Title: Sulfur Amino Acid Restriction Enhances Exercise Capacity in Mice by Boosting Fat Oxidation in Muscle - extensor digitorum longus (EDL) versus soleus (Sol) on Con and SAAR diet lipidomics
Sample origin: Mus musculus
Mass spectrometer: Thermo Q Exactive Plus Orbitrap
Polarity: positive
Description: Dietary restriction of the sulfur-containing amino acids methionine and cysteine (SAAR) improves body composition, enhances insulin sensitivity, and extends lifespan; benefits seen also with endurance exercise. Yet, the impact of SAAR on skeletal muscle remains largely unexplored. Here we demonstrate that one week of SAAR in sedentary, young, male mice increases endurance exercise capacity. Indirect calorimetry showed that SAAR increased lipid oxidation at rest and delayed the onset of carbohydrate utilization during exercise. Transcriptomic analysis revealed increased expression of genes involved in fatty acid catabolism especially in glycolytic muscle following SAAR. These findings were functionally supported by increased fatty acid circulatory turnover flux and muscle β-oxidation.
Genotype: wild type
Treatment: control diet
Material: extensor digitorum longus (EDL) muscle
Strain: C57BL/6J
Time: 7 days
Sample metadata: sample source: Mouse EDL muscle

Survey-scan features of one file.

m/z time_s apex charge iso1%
374.253 371 2.8e6 - -
316.248 373 3.4e6 1 20
313.180 377 9.3e6 1 23
331.190 377 4.3e6 1 21
510.291 380 1.7e7 1 23
822.433 380 8.2e6 1 37
596.328 380 3.2e6 1 27
598.344 380 3.2e6 1 27
748.396 381 2.0e7 1 36
315.159 381 7.4e6 1 22
642.370 381 3.5e6 1 30
753.351 381 2.7e6 1 34
630.333 381 2.6e6 - -
674.359 382 4.6e7 1 31
492.317 382 6.9e6 1 27
679.314 382 5.8e6 1 30
568.333 382 4.7e6 1 28
522.291 382 4.5e6 1 25
556.296 382 4.0e6 1 20
476.322 382 2.6e6 1 21
436.254 384 2.8e7 1 23
482.260 384 5.7e6 1 20
518.333 384 4.7e6 1 29
464.285 384 4.0e6 1 21
654.370 384 3.1e6 1 30
600.323 385 8.5e7 1 30
605.278 385 1.0e7 1 28
682.400 385 5.6e6 1 36
628.354 385 4.4e6 1 31
656.385 385 4.2e6 1 34
448.254 385 4.2e6 - -
524.307 385 3.7e6 - -
806.438 385 3.3e6 1 40
347.185 386 8.5e6 1 21
732.401 386 6.1e6 1 36
658.364 388 7.9e6 1 35
663.320 388 2.8e6 1 32
526.286 389 1.5e8 1 26
531.241 389 1.4e7 1 23
608.364 389 1.2e7 1 32
582.348 389 1.1e7 1 31
554.317 389 9.1e6 1 26
584.328 389 8.0e6 - -
408.222 389 7.4e6 1 16
580.333 389 3.9e6 1 26
512.307 389 3.7e6 1 25
374.253 389 3.2e6 - -
730.386 389 3.1e6 1 37
596.364 389 2.9e6 1 29
267.159 389 2.6e6 - -
666.406 389 2.6e6 1 31
589.283 391 3.7e6 1 25
456.280 391 3.0e6 - -
564.338 391 2.8e6 1 29
450.270 392 3.6e6 1 19
416.264 392 3.4e6 1 20
438.269 393 4.1e6 1 17
566.353 393 3.8e6 1 22
656.349 395 4.8e6 1 29
494.296 395 4.5e6 1 21
592.369 395 4.1e6 1 32
862.464 395 4.1e6 1 42
538.322 395 2.8e6 1 26
452.249 396 2.1e8 1 23
508.312 396 1.7e7 1 25
534.327 396 1.5e7 1 29
480.280 396 1.1e7 1 24
457.204 396 1.0e7 1 19
515.246 396 4.3e6 1 21
522.327 396 4.3e6 1 26
506.296 396 3.7e6 1 23
392.227 396 3.3e6 - -
468.280 396 2.8e6 - -
362.217 398 4.8e7 1 18
508.276 398 8.8e6 1 24
418.279 398 8.3e6 1 21
444.296 398 5.8e6 1 24
418.243 399 7.6e6 1 18
788.427 399 6.8e6 1 40
624.359 399 4.6e6 - -
368.243 399 4.0e6 1 23
325.201 399 2.9e6 1 21
478.265 399 2.8e6 - -
714.391 400 9.4e6 1 34
390.248 400 4.8e6 1 15
698.396 400 4.0e6 1 34
490.301 400 3.2e6 1 26
772.433 400 3.2e6 1 37
460.290 402 1.2e7 1 24
582.312 402 6.9e6 1 25
432.259 402 6.4e6 1 22
386.253 402 5.2e6 1 19
435.278 402 3.3e6 - -
394.243 402 2.9e6 - -
378.212 403 1.3e8 1 19
360.238 403 3.0e6 - -
442.316 403 2.6e6 1 28
434.239 405 6.4e6 1 21
383.167 405 4.4e6 1 20
640.354 406 1.2e7 1 32
550.323 406 4.8e6 1 29
334.186 406 3.2e6 - -
313.237 407 3.4e6 1 20
436.269 407 2.6e6 1 29
406.243 409 8.1e6 1 17
434.275 410 1.6e7 - -
311.185 410 9.1e6 1 18
288.289 410 8.6e6 1 17
448.291 410 4.4e6 1 23
380.217 410 2.9e6 - -
402.248 413 5.3e6 1 18
273.148 413 5.3e6 1 19
368.279 413 4.2e6 1 23
566.318 414 1.1e7 1 29
344.279 414 1.1e7 1 20
476.286 414 6.2e6 1 24
304.300 416 6.8e6 1 23
484.270 420 3.1e6 1 38
404.264 420 2.8e6 1 16
337.105 421 3.0e6 1 19
295.227 423 5.8e6 1 19
358.201 427 5.5e6 1 22
343.295 427 4.7e6 1 19
370.295 428 2.9e7 1 23
277.180 430 4.5e8 1 19
299.162 430 2.7e7 1 16
295.190 430 1.1e7 1 20
337.237 430 9.0e6 1 21
294.206 430 4.8e6 1 20
376.284 430 4.2e6 1 21
575.334 430 2.9e6 1 54
279.230 431 9.4e6 1 19
297.242 431 8.7e6 1 20
316.321 432 3.8e6 1 19
287.164 434 3.1e6 1 20
311.164 435 1.1e7 1 23
492.281 435 8.9e6 1 24
414.321 435 3.1e6 1 23
396.311 439 1.4e7 1 24
418.259 439 6.0e6 1 24
293.247 439 2.8e6 1 21
261.185 442 8.0e6 1 18
321.242 442 7.6e6 1 22
332.331 442 7.5e6 1 25
265.180 442 6.6e6 1 16
310.201 442 2.6e6 1 17
319.227 443 3.3e7 1 22
436.342 443 6.6e6 1 29
359.219 443 6.3e6 1 19
355.284 445 5.3e6 1 19
372.311 446 4.7e7 1 23
289.216 446 3.0e6 - -
440.268 446 2.9e6 1 19
294.206 448 5.6e6 1 18
440.337 448 3.5e6 1 27
354.264 448 3.3e6 1 19
287.200 448 2.6e6 1 21
258.279 449 4.0e6 1 17
293.175 452 6.3e7 1 19
478.317 452 6.1e6 1 29
422.326 453 6.2e6 1 26
416.337 453 4.7e6 1 23
392.279 453 4.1e6 1 22
446.326 455 2.7e6 1 25
466.259 456 2.9e6 1 34
398.326 457 8.0e7 1 25
277.180 457 3.9e7 1 18
299.162 457 7.5e6 1 18
269.247 459 1.3e7 1 21
337.274 459 4.7e6 1 23
284.331 459 3.7e6 1 20
365.136 462 9.6e6 1 20
317.211 462 9.2e6 1 20
442.259 462 3.7e6 1 33
291.231 463 4.2e6 1 21
301.216 464 5.9e6 1 21
303.232 467 9.5e6 1 22
442.353 467 7.5e6 1 26
526.317 467 2.6e6 1 39
315.196 469 1.5e8 1 22
339.289 469 1.4e7 1 24
337.177 469 8.5e6 1 21
651.366 469 3.4e6 1 44
629.384 469 3.1e6 1 50
424.342 470 1.1e8 1 28
321.278 470 4.3e6 1 23
472.342 471 1.3e7 1 29
329.211 471 8.6e6 1 20
448.342 471 7.6e6 1 28
313.216 471 3.0e6 1 21
399.250 473 1.0e7 1 18
494.324 473 2.9e6 1 28
361.222 475 1.1e7 1 20
383.204 475 7.0e6 1 21
460.327 475 4.7e6 1 28
434.311 475 3.6e6 1 23
634.453 475 2.9e6 1 35
259.154 475 2.8e6 1 14
335.125 477 1.1e7 1 21
412.248 477 5.5e6 1 26
313.143 477 5.4e6 1 22
639.365 478 2.6e6 1 38
287.237 480 6.1e7 1 22
269.226 480 7.5e6 1 21
631.470 480 3.9e6 1 35
590.426 480 2.9e6 1 33
400.342 481 2.3e8 1 25
305.247 481 1.2e8 1 22
327.229 481 1.2e7 1 21
568.340 481 7.5e6 1 34
544.340 481 3.8e6 1 30
397.332 481 3.8e6 1 19
614.484 481 2.8e6 1 41
422.324 482 2.7e6 1 24
474.358 484 3.6e6 1 32
644.494 484 3.1e6 1 33
546.400 485 2.8e6 1 31
520.340 487 1.4e7 1 30
450.358 487 4.0e6 1 28
463.356 488 6.4e7 1 27
526.293 488 8.5e6 1 27
485.338 488 4.2e6 1 35
600.468 488 4.1e6 1 33
672.526 489 3.8e6 1 36
297.279 489 2.7e6 1 23
556.442 492 4.5e6 1 31
299.200 492 4.5e6 1 23
329.211 492 4.0e6 - -
426.358 494 2.1e8 1 28
287.237 494 8.0e7 1 21
404.352 494 1.0e7 1 28
510.275 494 1.0e7 1 33
269.226 494 8.1e6 1 22
378.336 494 8.1e6 1 23
350.305 494 4.4e6 1 21
392.352 494 4.2e6 1 28
315.195 496 3.8e6 1 20
580.361 496 3.1e6 1 30
512.416 498 3.7e6 1 29
403.232 499 6.2e7 1 22
329.159 499 1.7e7 1 17
425.215 499 1.1e7 1 19
502.337 499 1.1e7 1 29
361.222 499 9.5e6 1 18
476.322 499 8.2e6 1 25
448.290 499 4.9e6 1 24
490.338 499 4.1e6 1 28
309.278 499 3.2e6 1 23
729.455 499 3.1e6 1 39
273.097 499 3.1e6 1 13
827.440 499 3.0e6 1 43
259.154 499 2.8e6 1 13
496.340 502 1.8e8 1 27
518.322 502 1.3e7 1 28
379.320 502 3.0e6 1 23
414.357 503 3.8e6 1 24
468.390 503 3.5e6 1 27
311.294 505 3.0e7 1 22
331.190 506 3.5e6 1 22
452.373 508 1.0e7 1 27
454.293 510 4.4e6 1 20
424.363 510 2.8e6 1 19
381.336 512 1.1e7 1 25
255.211 512 8.2e6 1 21
522.356 513 2.0e7 1 31
323.198 513 2.7e6 1 22
454.425 513 2.6e6 1 30
341.305 515 5.7e6 1 22
301.216 517 2.2e7 1 22
307.263 517 1.6e7 1 23
283.206 517 3.1e6 1 21
289.252 519 1.2e7 1 21
293.247 522 2.7e6 1 21
321.240 524 3.6e6 1 15
281.190 526 4.1e6 1 22
428.374 527 5.7e7 1 27
287.237 531 5.1e7 1 22
327.229 531 8.4e6 1 21
269.226 531 7.8e6 1 20
351.207 533 4.8e6 1 22
438.298 533 2.9e6 1 26
323.175 534 6.2e6 1 20
281.247 534 3.0e6 1 20
506.281 534 2.9e6 1 38
454.389 538 1.4e7 1 29
273.221 538 5.1e6 1 20
339.326 538 2.7e6 1 26
303.232 550 1.5e7 1 22
257.226 550 3.3e6 1 20
524.372 551 9.2e7 1 29
546.353 551 8.3e6 1 27
351.326 551 4.1e6 1 24
362.186 551 2.6e6 1 21
353.341 557 2.8e7 1 25
299.201 558 2.9e6 1 21
269.099 560 4.3e6 1 19
482.324 561 5.6e6 1 24
717.614 561 3.5e6 1 46
423.383 564 5.4e6 1 28
285.221 569 1.4e7 1 23
304.227 569 1.1e7 1 22
674.463 569 6.4e6 1 43
287.201 569 3.5e6 1 22
309.183 571 1.0e7 1 20
870.550 571 3.5e6 1 47
256.263 572 3.9e6 1 16
313.216 574 1.8e7 1 23
335.198 574 4.1e6 1 22
305.248 576 9.2e6 1 21
287.237 579 1.2e7 1 22
353.341 579 3.1e6 1 23
255.211 582 3.4e6 1 19
321.240 585 2.9e6 1 18
313.274 585 2.7e6 1 23
259.242 588 5.0e6 1 19
282.279 589 2.7e6 1 19
273.221 590 5.1e6 1 20
320.258 592 4.6e6 1 21
271.205 596 3.7e6 1 18
325.214 599 5.4e6 1 20
739.703 599 2.9e6 1 44
681.651 600 8.3e7 1 47
780.755 600 7.0e6 1 53
704.631 600 6.4e6 1 23
768.755 600 4.4e6 1 55
754.739 600 4.3e6 1 49
326.305 603 4.4e6 1 21
701.619 604 2.3e8 1 49
723.600 604 3.4e7 1 48
789.727 604 5.8e6 - -
759.672 604 4.5e6 - -
665.597 604 2.7e6 1 49
800.724 607 3.2e7 1 55
774.708 607 1.3e7 1 52
746.677 607 1.1e7 1 51
818.734 607 5.3e6 1 49
788.724 608 1.0e7 - -
265.252 608 5.7e6 1 19
533.280 610 3.7e6 1 38
404.294 610 3.2e6 1 33
393.372 611 3.6e6 1 26
283.263 611 2.9e6 1 21
395.388 617 2.3e7 1 28
459.266 617 4.4e6 1 29
412.415 618 4.1e6 1 25
365.222 621 2.1e7 1 25
275.237 621 3.2e6 1 21
328.321 621 2.8e6 1 24
465.430 622 3.2e6 1 31
284.295 635 4.2e6 1 19
425.290 635 3.5e6 1 21
774.516 638 4.4e6 1 49
729.651 639 4.5e6 1 50
790.560 650 9.5e6 1 46
310.310 650 5.7e6 1 22
474.314 652 1.1e7 1 33
332.292 652 5.9e6 1 21
812.542 652 4.0e6 1 48
573.419 652 3.5e6 1 34
381.297 652 3.5e6 1 21
723.601 653 3.0e7 1 48
496.296 653 3.9e6 1 30
401.341 653 3.8e6 1 23
366.098 655 9.4e6 1 18
271.242 655 4.6e6 1 19
344.116 656 1.9e7 1 20
838.560 657 1.0e7 1 52
964.615 657 3.2e6 1 57
860.542 657 3.0e6 1 50
529.345 669 6.0e6 1 33
814.560 669 2.5e6 1 47
354.336 670 8.0e6 1 24
338.342 674 1.0e7 1 24
435.420 676 2.9e6 1 32
360.326 681 2.7e7 1 26
437.435 681 1.3e7 1 31
454.462 681 6.1e6 1 34
433.415 681 3.8e6 1 28
447.431 681 3.4e6 1 29
459.431 681 2.9e6 1 31
391.284 688 7.9e7 1 27
490.389 688 1.5e7 1 34
464.373 688 1.0e7 1 31
413.266 688 9.6e6 1 27
436.342 688 5.7e6 1 26
803.543 688 5.3e6 1 55
279.159 688 4.3e6 1 19
478.389 690 7.6e6 1 33
371.315 694 8.1e6 1 22
379.238 697 1.2e7 1 26
338.186 701 6.5e6 1 23
390.279 712 3.3e6 - -
338.341 714 1.4e8 1 24
675.676 714 1.9e7 1 51
439.251 714 5.7e6 1 20
321.315 714 3.8e6 1 25
331.158 721 4.1e6 1 11
697.659 721 3.9e6 1 44
360.323 722 8.5e7 1 23
964.615 722 5.1e6 1 59
